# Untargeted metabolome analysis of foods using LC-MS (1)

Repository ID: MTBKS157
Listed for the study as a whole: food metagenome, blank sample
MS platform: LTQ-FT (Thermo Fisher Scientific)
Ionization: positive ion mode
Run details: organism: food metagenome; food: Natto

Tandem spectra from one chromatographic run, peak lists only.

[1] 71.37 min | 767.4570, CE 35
[637.6526,10000]
[728.5876,9873]
[626.0930,8716]
[647.5496,5298]
[754.2684,5186]
[723.6951,4922]
[568.3005,3965]
[749.2152,3965]
[430.2649,3601]
[695.7344,3220]
[730.4227,2651]
[467.3359,2517]
[636.2824,2113]
[750.1490,2050]
[606.8419,1830]
[710.7033,1632]
[600.6386,1527]
[528.1980,1505]

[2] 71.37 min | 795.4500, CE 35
[597.2954,10000]
[439.3688,7847]
[421.4094,4678]
[777.2471,1827]
[776.1870,1483]
[557.3577,1139]
[614.1044,953]
[615.2302,923]
[755.8831,875]
[781.3638,816]
[774.1962,806]
[579.3767,795]
[760.5400,732]
[735.2433,697]
[656.8924,629]
[729.5571,599]
[527.5344,409]
[717.8267,406]

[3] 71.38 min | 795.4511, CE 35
[597.3287,10000]
[439.3847,7554]
[421.3904,3652]
[615.0129,1886]
[557.3787,1823]
[403.4963,1073]
[682.5814,843]
[777.3439,842]
[633.1330,752]
[589.8390,623]
[602.5396,605]
[271.0706,581]
[409.3049,552]
[781.1497,501]
[579.4529,501]
[480.3324,485]
[618.9372,453]
[423.4656,437]

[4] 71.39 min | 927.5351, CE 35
[797.0106,10000]
[814.5530,9390]
[909.0099,8667]
[840.7919,8203]
[846.5812,6836]
[902.0613,6826]
[496.2424,5957]
[844.2631,5088]
[325.0040,4734]
[696.7631,4250]
[871.5437,3716]
[477.7363,3542]
[910.2710,3406]
[681.3715,2930]
[429.2411,2878]
[581.8729,2612]
[500.3821,2404]
[513.3790,2318]

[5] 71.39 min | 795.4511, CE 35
[441.3920,10000]
[784.8818,7251]
[423.3749,3223]
[599.2764,3142]
[581.5276,2979]
[553.0290,2808]
[616.1667,2114]
[722.1200,1942]
[341.0521,870]
[440.1449,718]

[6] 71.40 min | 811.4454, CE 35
[437.3654,10000]
[678.3569,6489]
[646.5657,5308]
[621.4567,4412]
[695.1142,3252]
[467.1695,2456]
[425.4790,2242]
[613.8326,2120]
[453.0587,1943]
[573.5544,1732]
[411.3680,1541]

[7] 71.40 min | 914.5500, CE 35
[896.5201,10000]
[903.4419,9131]
[710.8283,3975]
[895.8524,3799]
[848.6968,3762]
[808.7808,3491]
[801.0821,3394]
[486.5728,2715]
[483.2778,2686]
[785.1608,2482]
[854.2867,2375]
[803.5255,2253]
[868.8990,2218]
[851.3575,2070]
[484.4434,2068]
[460.3291,2013]
[538.5172,1964]
[855.9778,1915]

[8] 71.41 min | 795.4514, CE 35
[597.4432,10000]
[439.3251,7725]
[421.2828,4197]
[740.6671,998]
[579.6269,966]
[615.4312,758]
[281.3476,577]
[785.9202,511]
[525.2753,509]
[661.0969,333]
[605.4973,311]
[403.2953,306]
[723.1614,294]
[777.0131,264]
[728.9669,260]
[665.4636,256]
[675.4688,240]
[666.3026,240]

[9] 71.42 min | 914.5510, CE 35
[899.4115,10000]
[895.9496,8516]
[865.4218,6274]
[805.6293,6260]
[838.9641,6035]
[861.8695,5737]
[660.4338,5674]
[723.6746,5034]
[897.2372,4976]
[811.4795,4744]
[538.3427,4133]
[639.3176,3357]
[671.3052,3083]
[413.0933,3008]
[717.4726,2986]
[574.6216,2917]
[635.0029,2905]
[858.0231,2871]

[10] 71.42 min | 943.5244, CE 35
[848.2099,10000]
[857.4709,9858]
[887.5364,6704]
[822.0330,5093]
[865.2787,4299]
[825.9052,4089]
[327.3130,3936]
[699.5370,3616]
[629.0240,3328]
[750.5821,3164]
[798.2475,3057]
[778.3854,2852]
[599.4048,2810]
[870.5039,2676]
[928.4276,2578]
[530.1046,2576]
[757.3928,2571]
[733.1243,2284]

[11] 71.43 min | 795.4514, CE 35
[599.3549,10000]
[441.4212,4578]
[598.1276,3257]
[423.3952,3118]
[439.4299,2739]
[581.4353,2369]
[440.3148,1906]
[617.1973,1614]
[665.8159,1560]
[779.0193,1046]
[788.3790,976]
[310.3387,721]
[745.8137,505]
[698.0552,497]
[616.0170,493]
[635.0915,465]
[604.7482,420]
[772.4496,392]

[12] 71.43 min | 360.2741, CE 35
[342.3351,10000]
[324.2274,660]
[314.3301,104]

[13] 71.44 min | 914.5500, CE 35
[895.6495,10000]
[871.7519,6567]
[896.5170,6519]
[679.3293,5518]
[602.7001,4167]
[888.5045,3711]
[697.7534,3149]
[847.1532,3040]
[851.5443,2761]
[614.5048,2727]
[425.7004,2412]
[599.6445,2358]
[828.5861,2311]
[529.2537,2286]
[766.5237,2168]
[753.4332,2142]
[785.4871,2079]
[893.0406,2072]

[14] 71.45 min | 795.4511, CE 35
[597.2885,10000]
[598.4323,7539]
[439.2319,6895]
[440.2801,5498]
[421.5071,3621]
[615.1131,3264]
[422.4594,1993]
[616.1075,1450]
[579.4111,989]
[557.5095,977]
[580.4181,962]
[681.7039,781]
[558.3375,735]
[725.2449,713]
[777.5840,640]
[381.3942,623]
[682.9024,497]
[564.5261,459]

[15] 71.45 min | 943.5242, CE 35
[904.8531,10000]
[798.4197,8418]
[466.3735,7700]
[927.6254,7588]
[781.5627,7412]
[923.3914,7129]
[926.5619,5825]
[700.2606,5425]
[853.6823,5317]
[723.6744,4797]
[619.2903,4775]
[875.6334,4663]
[810.5158,4319]
[806.5563,4211]
[671.9285,4065]
[353.4359,3904]
[552.5002,3860]
[529.4440,3721]

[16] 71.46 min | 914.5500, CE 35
[572.7073,10000]
[877.5699,8882]
[839.8123,6606]
[768.6292,5581]
[679.8044,5142]
[788.4156,4360]
[774.3129,3560]
[727.7923,3499]
[799.4703,3281]
[529.2630,2386]
[651.6839,2323]
[700.4449,2274]
[454.9023,1759]
[747.1929,1646]
[897.2053,1643]
[671.4576,1592]
[487.2605,1420]
[393.0450,1304]

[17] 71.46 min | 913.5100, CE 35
[894.8151,10000]
[757.2913,6470]
[831.5339,3755]
[856.9689,3530]
[800.0596,3384]
[883.7527,3269]
[889.7674,3230]
[848.6636,3044]
[878.3370,2832]
[663.4148,2681]
[532.1935,2598]
[653.0894,2363]
[830.6548,2145]
[643.7211,1796]
[469.2846,1666]
[705.0973,1536]
[659.2881,1404]
[635.4985,1208]

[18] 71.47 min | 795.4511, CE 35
[597.2916,10000]
[598.3318,7446]
[439.2748,6279]
[440.2878,5723]
[422.4252,2527]
[421.3239,2042]
[615.2291,1191]
[616.2023,911]
[634.2241,772]
[404.2844,715]
[580.3643,692]
[458.0426,571]
[381.1964,567]
[723.6890,551]
[557.2725,538]
[410.2351,537]
[632.8322,481]
[614.5164,442]

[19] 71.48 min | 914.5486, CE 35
[895.6179,10000]
[807.9725,7979]
[897.6127,7402]
[713.2099,6738]
[873.3284,6060]
[902.9239,5898]
[694.7450,5493]
[869.5949,5298]
[768.3027,5029]
[645.1143,4817]
[753.7587,4529]
[885.0086,4504]
[839.1917,4233]
[451.3343,4033]
[883.0513,4033]
[629.1437,3635]
[847.4315,3491]
[642.0031,3303]

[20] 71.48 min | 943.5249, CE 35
[931.6885,10000]
[921.4891,7666]
[815.5402,5435]
[495.8880,5044]
[876.3974,5010]
[515.2896,4595]
[872.8255,4329]
[884.7202,3452]
[926.1871,3228]
[813.4722,3201]
[789.4566,2788]
[908.7039,2786]
[801.7289,2783]
[798.1533,2595]
[811.3034,2362]
[828.3732,2284]
[529.7738,2040]
[669.4390,1696]

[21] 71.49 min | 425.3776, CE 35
[407.3715,10000]
[217.1334,2263]
[191.1936,1835]
[205.0426,1175]
[247.1791,1002]
[203.1082,982]
[245.1569,869]
[301.3630,794]
[219.1700,754]
[233.0923,720]
[215.1574,713]
[355.1993,695]
[259.2290,614]
[257.3073,602]
[287.3108,577]
[231.0380,571]
[371.4027,545]
[177.0127,539]

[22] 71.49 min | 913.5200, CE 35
[883.1171,10000]
[553.5232,6226]
[708.9653,6138]
[903.7066,5952]
[881.4431,5703]
[755.4269,5371]
[895.4766,5073]
[801.0048,4612]
[855.4858,4036]
[886.0270,4036]
[550.5168,3823]
[701.7375,3677]
[776.2521,3235]
[410.7286,3193]
[843.1740,2925]
[590.4806,2761]
[689.5762,2576]
[672.5527,2430]

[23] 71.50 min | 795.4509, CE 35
[439.2748,10000]
[597.3929,9722]
[598.4123,8955]
[440.4616,7031]
[421.3060,4370]
[615.2123,3838]
[422.2877,2397]
[616.2310,1401]
[579.4342,912]
[580.4639,771]
[558.2875,627]
[457.2446,477]
[381.4433,418]
[552.1433,388]
[688.2657,377]
[380.4440,362]
[734.0181,358]
[633.5920,323]

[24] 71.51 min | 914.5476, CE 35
[815.7933,10000]
[859.6194,7202]
[869.9901,4390]
[857.7762,3611]
[690.1748,3569]
[885.8887,3481]
[807.5436,3008]
[475.0233,2040]
[793.6486,1997]
[897.5737,1605]
[660.2945,1483]
[739.5576,1436]
[670.1868,1077]
[337.7557,652]
[601.4039,596]
[411.2487,373]

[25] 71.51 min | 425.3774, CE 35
[407.4033,10000]
[217.0750,1229]
[245.2016,1173]
[219.1812,1042]
[191.0314,941]
[231.1651,778]
[247.2456,759]
[233.1498,706]
[315.1438,635]
[259.2701,630]
[201.1904,559]
[275.1674,550]
[229.2249,522]
[215.1929,493]
[273.1082,431]
[389.2393,400]
[313.2893,382]
[205.0402,378]

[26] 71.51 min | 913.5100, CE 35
[506.1490,10000]
[869.2496,9893]
[883.3395,8042]
[706.4229,7310]
[866.2686,6831]
[853.4651,5435]
[780.6639,5288]
[801.6755,4880]
[634.6584,4734]
[781.8759,4475]
[601.4271,3928]
[895.6064,3577]
[894.6395,3528]
[841.8570,3525]
[823.5756,3362]
[899.3742,2666]
[699.4070,2505]
[525.6503,2191]

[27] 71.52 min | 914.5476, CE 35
[898.7639,10000]
[708.8540,7231]
[835.5350,6587]
[878.0260,4546]
[753.0754,4233]
[723.5301,4004]
[853.0318,3926]
[685.7941,3362]
[785.9912,3147]
[614.6888,3069]
[574.2560,2903]
[672.1840,2830]
[677.2617,2444]
[818.4421,2421]
[637.1028,2362]
[879.0615,2203]
[852.3701,2095]
[746.8205,2001]

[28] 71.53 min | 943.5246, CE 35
[904.4590,10000]
[743.9211,3545]
[548.4807,3477]
[654.5235,3469]
[781.7598,3362]
[784.4954,3076]
[599.2431,2400]
[781.0637,2316]
[767.3069,2262]
[760.7324,2047]
[424.1558,1976]
[848.6971,1896]
[796.8830,1858]
[391.1838,1580]
[529.4349,1576]
[493.5135,1444]
[617.2752,1289]
[747.5434,1235]

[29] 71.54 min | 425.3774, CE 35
[407.4078,10000]
[205.1452,1842]
[217.2119,1420]
[245.2338,1332]
[219.1773,1239]
[201.2084,1078]
[191.1509,1047]
[269.0420,1041]
[229.1409,976]
[231.2240,955]
[203.0990,896]
[359.1791,849]
[149.0025,828]
[233.1458,798]
[315.3060,689]
[271.3301,604]
[247.1047,599]
[389.2817,582]

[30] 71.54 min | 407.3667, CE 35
[269.2842,10000]
[217.1836,7656]
[255.3060,5581]
[189.1845,5000]
[257.2589,4814]
[243.2788,4485]
[229.1132,3862]
[191.1860,3674]
[201.1163,3645]
[283.2499,3545]
[389.4239,3525]
[203.1316,3315]
[337.2309,3152]
[215.2261,3037]
[351.3462,2368]
[323.4025,2220]
[177.1567,2084]
[365.4272,1816]

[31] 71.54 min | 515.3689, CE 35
[384.3242,10000]
[348.2612,3796]
[497.4631,1981]
[366.3690,1907]
[479.2672,832]
[461.3055,397]
[365.7326,237]
[496.5200,126]

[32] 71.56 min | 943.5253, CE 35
[731.4697,10000]
[925.5391,8750]
[767.0645,6562]
[457.3394,6504]
[870.2141,5464]
[748.2047,4688]
[599.8394,4507]
[864.5882,4448]
[741.2479,4067]
[671.8452,3186]
[921.1717,3037]
[806.7050,3030]
[616.5917,2744]
[663.3746,2532]
[898.2277,2155]
[880.5553,2094]
[837.5222,1976]
[285.0406,1418]

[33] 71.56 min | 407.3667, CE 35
[217.2476,10000]
[269.2275,9072]
[201.1985,7627]
[243.1656,6421]
[389.3794,5449]
[283.3376,5254]
[203.2506,5156]
[229.2273,4844]
[365.3934,4800]
[344.3998,4209]
[337.3893,3828]
[257.2355,3762]
[364.2914,3650]
[351.4116,3218]
[189.0634,3142]
[231.1242,2725]
[311.3262,2356]
[161.1132,2347]

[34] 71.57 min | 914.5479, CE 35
[887.4434,10000]
[589.7789,8320]
[855.5352,8228]
[735.1599,4841]
[446.1934,4297]
[532.5632,4102]
[834.6035,4009]
[880.8288,3899]
[459.7772,3896]
[667.5347,3418]
[801.8221,3181]
[898.2349,2812]
[816.9553,2098]
[704.7408,1860]
[897.4660,1813]
[861.5357,1763]
[821.9040,1292]
[637.6067,914]

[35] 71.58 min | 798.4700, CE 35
[600.4292,10000]
[599.4095,8257]
[442.2868,6958]
[780.0633,6934]
[582.5377,5596]
[440.2908,5576]
[598.4103,5342]
[566.9947,3542]
[761.4989,3003]
[424.5024,2981]
[324.9854,2725]
[479.3961,2649]
[618.3105,2484]
[741.6029,2393]
[758.4999,2375]
[514.9370,2332]
[269.2219,2209]
[744.4796,1998]

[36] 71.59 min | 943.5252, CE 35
[851.9219,10000]
[441.2907,8022]
[903.7692,7119]
[781.5367,6143]
[723.3486,5889]
[830.5318,5542]
[797.3050,3884]
[818.9703,3345]
[645.9691,3208]
[889.7776,2998]
[600.5242,2979]
[925.5423,2949]
[585.2200,2871]
[929.7282,2659]
[643.1865,2534]
[695.3663,2327]
[871.7915,2324]
[822.7382,2321]

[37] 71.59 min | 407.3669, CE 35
[217.2233,10000]
[255.2729,9209]
[191.0673,5972]
[269.1423,5679]
[189.2023,5586]
[203.1423,4492]
[229.2572,4358]
[149.0974,3391]
[337.3068,3208]
[283.1942,2998]
[201.1947,2854]
[311.2286,2642]
[243.1571,2490]
[309.2309,2474]
[361.3701,2229]
[364.2965,1714]
[241.2153,1667]
[177.1217,1611]

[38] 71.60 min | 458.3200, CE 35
[440.2932,10000]
[327.3149,6655]
[412.3105,3989]
[301.3759,2527]
[394.4289,282]
[422.2602,170]
[391.4601,123]
[255.2451,117]
[344.7294,114]

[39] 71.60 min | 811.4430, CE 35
[613.5067,10000]
[455.2430,8677]
[438.4885,5884]
[437.3528,5347]
[456.2902,5220]
[614.5272,3657]
[741.8819,2998]
[648.2651,2324]
[632.1369,2271]
[598.1094,1882]
[392.0452,1674]
[567.2592,1577]
[286.9122,1552]
[566.5007,1387]
[270.0672,1168]
[458.4785,1137]
[794.8864,1130]
[696.6575,964]

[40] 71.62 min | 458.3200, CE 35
[440.3107,10000]
[327.3497,7026]
[412.3333,4185]
[301.2897,2710]
[422.3133,121]
[394.2451,119]

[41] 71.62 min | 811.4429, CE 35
[614.3751,10000]
[455.2897,8511]
[613.2875,6685]
[437.0845,6313]
[632.1305,4097]
[456.3949,3904]
[596.2964,2651]
[742.1332,2368]
[631.0027,2328]
[438.4133,2113]
[794.1622,1990]
[409.4158,1521]
[753.3497,1506]
[426.2812,1495]
[676.7692,1355]
[425.4642,1168]
[773.0388,1165]
[726.9984,1152]

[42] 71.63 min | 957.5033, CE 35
[895.8853,10000]
[898.8398,9272]
[890.8398,7476]
[744.1544,6777]
[527.5659,6421]
[867.3747,5898]
[776.1155,4646]
[526.1247,3586]
[727.6652,3584]
[661.4288,3389]
[825.6053,3281]
[939.5818,2976]
[360.1154,2856]
[492.9138,2690]
[498.2729,2366]
[936.0804,2183]
[804.3438,2170]
[578.3428,1609]

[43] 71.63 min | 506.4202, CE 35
[488.4603,10000]
[330.3370,426]
[428.4734,266]
[393.2588,224]
[283.3048,206]
[410.3296,197]
[411.4045,188]
[271.2838,186]
[300.2993,162]
[255.2452,123]
[302.3312,116]
[493.8702,105]

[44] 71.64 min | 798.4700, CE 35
[600.4270,10000]
[599.5225,6440]
[441.7788,5635]
[582.3326,3987]
[440.3808,3013]
[780.4918,2825]
[762.5797,2661]
[617.1688,2542]
[737.2990,2478]
[417.3647,2378]
[731.3072,1748]
[710.0675,1674]
[766.9763,1440]
[442.4869,1409]
[750.8342,1244]
[406.0872,1243]
[424.7058,1236]
[752.3665,1177]

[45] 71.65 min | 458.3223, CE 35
[440.2664,10000]
[327.2723,6597]
[412.2415,4158]
[301.2750,2507]
[300.1969,181]
[394.2955,180]
[422.2642,152]

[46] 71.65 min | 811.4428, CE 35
[455.4916,10000]
[437.3329,8735]
[613.2660,8311]
[614.3735,5815]
[456.3600,5605]
[751.5093,3853]
[438.3334,3796]
[629.1220,2092]
[568.3250,2021]
[681.7576,1846]
[595.2725,1754]
[737.2175,1647]
[425.4524,1556]
[630.2663,1512]
[794.2394,1378]
[684.4872,1346]
[322.1057,1333]
[797.4456,1326]

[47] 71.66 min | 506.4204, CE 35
[488.4858,10000]
[428.4217,499]
[330.3029,403]
[255.1854,308]
[271.2404,167]
[313.2001,130]
[467.0294,118]
[273.2692,103]

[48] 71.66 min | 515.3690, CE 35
[384.3018,10000]
[348.2644,3403]
[366.3027,2310]
[497.4380,1880]
[479.3791,905]
[461.3547,535]
[362.3997,114]
[445.1163,108]
[429.7751,102]

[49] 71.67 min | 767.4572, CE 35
[681.3483,10000]
[472.4073,8345]
[721.8289,7578]
[709.3276,7212]
[750.4861,6929]
[713.3234,6826]
[685.2166,6665]
[701.9089,6318]
[615.6389,6245]
[353.1526,6123]
[758.6799,5791]
[697.6240,5376]
[496.3576,4431]
[561.7141,4309]
[531.4562,4297]
[526.8472,4197]
[653.6182,4192]
[755.4688,3708]

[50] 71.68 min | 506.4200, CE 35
[488.4692,10000]
[330.3091,329]
[302.2703,254]
[255.3036,249]
[428.3772,232]
[410.3513,221]
[271.2724,166]
[285.2919,154]
[281.3111,153]
[283.2798,122]
[295.2704,108]
[470.4940,107]
[411.3807,101]

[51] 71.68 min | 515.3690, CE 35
[384.2673,10000]
[348.2460,3752]
[366.2689,2350]
[497.3664,2194]
[479.3022,808]
[461.3647,550]
[493.1375,167]
[505.9811,157]
[458.1450,114]
[485.8121,100]

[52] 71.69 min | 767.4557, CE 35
[748.9667,10000]
[723.4473,8433]
[731.3167,6538]
[460.3168,6245]
[679.0425,6118]
[682.6221,5366]
[749.7905,4941]
[632.0403,4714]
[474.8771,4473]
[728.0123,4434]
[528.7194,3901]
[635.1290,3679]
[379.4336,3420]
[736.4549,3406]
[488.4863,3293]
[739.2582,3289]
[608.8745,2993]
[357.2594,2791]

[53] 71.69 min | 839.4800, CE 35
[726.7755,10000]
[821.4459,9536]
[822.2858,5127]
[658.7227,5034]
[766.3171,4651]
[820.5495,4600]
[710.1066,3965]
[725.5146,3960]
[659.5801,3926]
[763.0040,3689]
[405.3083,3579]
[441.3328,3540]
[737.6147,3462]
[488.4619,3403]
[703.3151,3281]
[531.4380,3140]
[641.2519,3044]
[803.4205,2949]

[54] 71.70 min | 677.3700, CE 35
[658.6639,10000]
[668.0726,7622]
[586.7963,7031]
[545.3839,6655]
[659.8193,6509]
[440.0673,6416]
[653.8972,6406]
[518.2488,5571]
[564.6313,5137]
[623.9479,5054]
[609.4269,4756]
[515.5869,4482]
[546.3079,4299]
[598.4793,4216]
[509.3074,4094]
[602.6470,4014]
[512.2495,3840]
[558.2599,3757]

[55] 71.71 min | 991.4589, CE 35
[485.3864,10000]
[543.4424,8052]
[862.4438,6162]

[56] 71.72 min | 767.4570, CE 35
[694.6750,10000]
[733.4973,9893]
[599.0488,5913]
[628.1003,4346]
[726.9453,3335]
[640.2934,3066]
[441.3303,2527]
[535.5959,2150]
[558.7717,1975]
[723.6127,1788]
[651.6973,1699]
[476.3762,1558]
[434.8549,1539]
[626.6564,1525]
[418.0892,1489]
[749.8234,1455]
[537.2051,1296]
[654.6025,1210]

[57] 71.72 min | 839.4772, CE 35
[512.8712,10000]
[746.1110,9058]
[441.2912,8828]
[809.3334,8784]
[769.2775,8623]
[522.0125,6895]
[647.8992,5249]
[753.2457,4644]
[420.6721,4622]
[821.3519,4236]
[255.0844,3403]
[251.0456,3374]
[736.9694,3367]
[596.2782,2561]
[641.1836,2428]
[329.3885,2357]

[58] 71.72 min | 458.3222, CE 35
[440.2835,10000]
[327.2444,6255]
[441.3516,5664]
[412.2178,3140]
[301.1991,2642]
[328.3134,2332]
[413.2906,1528]
[302.3398,836]
[421.9551,116]

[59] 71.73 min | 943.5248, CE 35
[863.6225,10000]
[717.4106,5859]
[733.7303,5762]
[872.1136,5732]
[879.6531,5654]
[834.0168,5103]
[799.3059,4963]
[898.5306,4878]
[899.4662,4653]
[927.8245,4055]
[926.8325,3962]
[803.3860,3701]
[701.0118,3250]
[506.3972,3230]
[814.5497,3179]
[847.6938,2786]
[875.4415,2678]
[832.7283,2551]

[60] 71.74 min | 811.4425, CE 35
[455.2946,10000]
[613.2949,8184]
[437.4037,7373]
[630.9861,5200]
[793.5274,4673]
[680.0741,1766]
[778.4955,1449]
[649.2242,1315]
[425.4639,1267]
[663.1867,1124]
[651.4888,1006]
[561.6550,865]
[782.2695,817]
[548.1821,786]
[462.3060,749]
[595.4789,652]
[261.0881,646]
[718.3974,580]

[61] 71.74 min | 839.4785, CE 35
[568.5909,10000]
[423.5089,8530]
[816.0886,6699]
[656.6827,6069]
[728.4127,5913]
[652.7726,5747]
[830.8745,4653]
[607.5841,3843]
[606.5900,2983]
[616.2454,2227]
[623.6321,2222]
[708.4119,1669]
[506.1390,1366]
[820.9699,1366]
[737.1497,1266]
[659.1822,1260]
[828.5380,1149]
[441.2743,1044]

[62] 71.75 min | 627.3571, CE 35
[512.3151,10000]
[365.2411,4351]
[618.2110,3347]
[609.4327,2148]
[263.2092,1874]
[608.5934,1287]
[337.1228,1185]
[347.2136,1136]
[496.4398,1010]
[564.9323,940]
[612.7569,936]
[616.6957,875]
[561.6981,822]
[529.7360,803]
[454.4991,775]
[541.2525,732]
[526.4166,701]
[410.2501,690]

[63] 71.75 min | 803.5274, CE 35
[559.4203,10000]
[672.4442,8037]
[460.3060,3840]
[347.0502,1306]
[785.5352,1017]
[319.3800,543]
[749.4429,482]
[644.1058,266]
[531.4254,260]
[329.1593,224]
[457.3948,213]
[690.3708,180]
[758.4793,170]
[722.7886,146]
[439.7250,143]
[641.3171,133]
[644.7177,132]
[557.2992,126]

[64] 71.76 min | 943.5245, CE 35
[526.5887,10000]
[873.2487,9116]
[919.8049,7739]
[825.8782,7681]
[838.3206,6387]
[927.6163,5176]
[913.5172,4438]
[569.0321,4124]
[807.8286,3811]
[796.5636,3425]
[902.6860,2310]
[910.7363,2064]
[368.2195,1603]

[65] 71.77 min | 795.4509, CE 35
[597.2710,10000]
[439.3486,7764]
[421.3849,3489]
[614.9645,1178]
[403.2620,443]
[579.3154,440]
[632.8469,400]
[381.4338,342]
[457.2956,323]
[409.3618,253]
[776.4357,213]
[245.2164,181]
[397.1713,127]
[321.1046,124]
[365.3785,120]
[257.3242,119]
[633.5245,102]

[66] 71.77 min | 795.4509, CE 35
[599.3947,10000]
[441.2895,8159]
[598.5117,8115]
[440.2944,5723]
[423.4766,4419]
[597.5434,4268]
[439.1923,3979]
[422.4155,2800]
[779.3976,2698]
[616.1807,2416]
[421.4824,2134]
[713.6278,1344]
[581.1349,1343]
[743.4373,1065]
[786.1457,1016]
[458.1390,995]
[782.5118,955]
[351.1725,892]

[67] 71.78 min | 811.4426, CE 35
[613.3183,10000]
[437.2965,8096]
[455.2983,4275]
[425.1855,2490]
[793.5036,2454]
[595.6147,2003]
[631.1908,1951]
[520.0920,1648]
[567.2254,1621]
[397.2463,1615]
[454.5040,1587]
[711.9268,1328]
[649.4507,1226]
[586.1109,1076]
[765.3002,1030]
[754.8423,1016]
[421.1426,944]
[723.3812,936]

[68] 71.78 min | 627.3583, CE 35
[512.0604,10000]
[365.1630,3093]
[609.4493,2710]
[263.2203,1743]
[337.1879,1499]
[481.1059,1410]
[542.8913,1323]
[581.4260,1213]
[601.8051,1163]
[512.7505,1092]
[494.3686,996]
[573.5667,952]
[598.7271,950]
[562.8528,805]
[497.4912,764]
[398.8779,708]
[476.4827,688]
[612.3593,581]

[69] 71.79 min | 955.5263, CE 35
[824.4644,10000]
[676.4423,9956]
[898.4849,7817]
[742.2702,7759]
[925.7023,7642]
[796.7371,7593]
[937.9895,7476]
[932.8423,6489]
[920.0204,6216]
[905.0472,5127]
[907.9898,4893]
[936.6894,4868]
[841.4468,4851]
[625.6098,4785]
[809.2941,4651]
[547.5239,4094]
[677.3074,3459]
[427.0703,3447]

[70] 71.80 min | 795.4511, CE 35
[597.4044,10000]
[439.3013,8281]
[421.3157,3792]
[615.2603,1960]
[596.7726,1273]
[579.2969,1134]
[614.5942,842]
[632.4318,389]
[557.0952,332]
[403.3599,317]
[456.9490,314]
[409.3401,272]
[776.7566,247]
[752.6025,199]
[381.3687,175]
[698.6019,167]
[633.2528,162]
[742.5199,152]

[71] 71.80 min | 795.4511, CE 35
[599.3730,10000]
[441.4045,5508]
[598.3659,3286]
[440.4398,3015]
[423.3621,2805]
[439.3658,2778]
[779.2387,1842]
[766.1315,1384]
[581.3127,1332]
[742.7419,972]
[761.5063,757]
[510.9562,696]
[698.4641,655]
[640.6823,603]
[255.3147,602]
[763.3281,588]
[419.4734,579]
[670.3885,576]

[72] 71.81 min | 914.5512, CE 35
[773.5980,10000]
[675.2216,9033]
[786.5950,6445]
[684.8254,5425]
[833.6285,5073]
[637.2908,4963]
[734.6630,4932]
[471.3962,4873]
[484.0336,4668]
[765.9223,4626]
[819.8737,4346]
[597.5802,4177]
[679.4426,4121]
[902.0258,4053]
[650.3039,4021]
[897.0798,3931]
[763.8467,3572]
[532.3985,3171]

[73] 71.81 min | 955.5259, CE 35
[937.3289,10000]
[629.1080,6426]
[911.8665,3208]
[523.6755,2915]
[704.3389,2788]
[810.6953,2742]
[817.2740,2742]
[790.6712,2722]
[903.8290,2688]
[883.4675,2639]
[842.3835,2549]
[806.1121,2493]
[893.8720,2385]
[748.2791,2354]
[809.1453,2281]
[436.7886,2216]
[868.6902,2158]
[905.0345,2152]

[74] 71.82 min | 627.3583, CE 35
[512.3248,10000]
[609.4763,4915]
[365.1552,4258]
[608.5073,1477]
[263.0272,1251]
[337.2242,799]
[587.4797,679]
[610.7371,641]
[496.2326,558]
[553.9598,528]
[513.2946,504]
[556.4990,497]
[382.3945,472]
[366.3530,451]
[618.3091,416]
[481.7084,412]
[411.1628,398]
[495.2953,361]
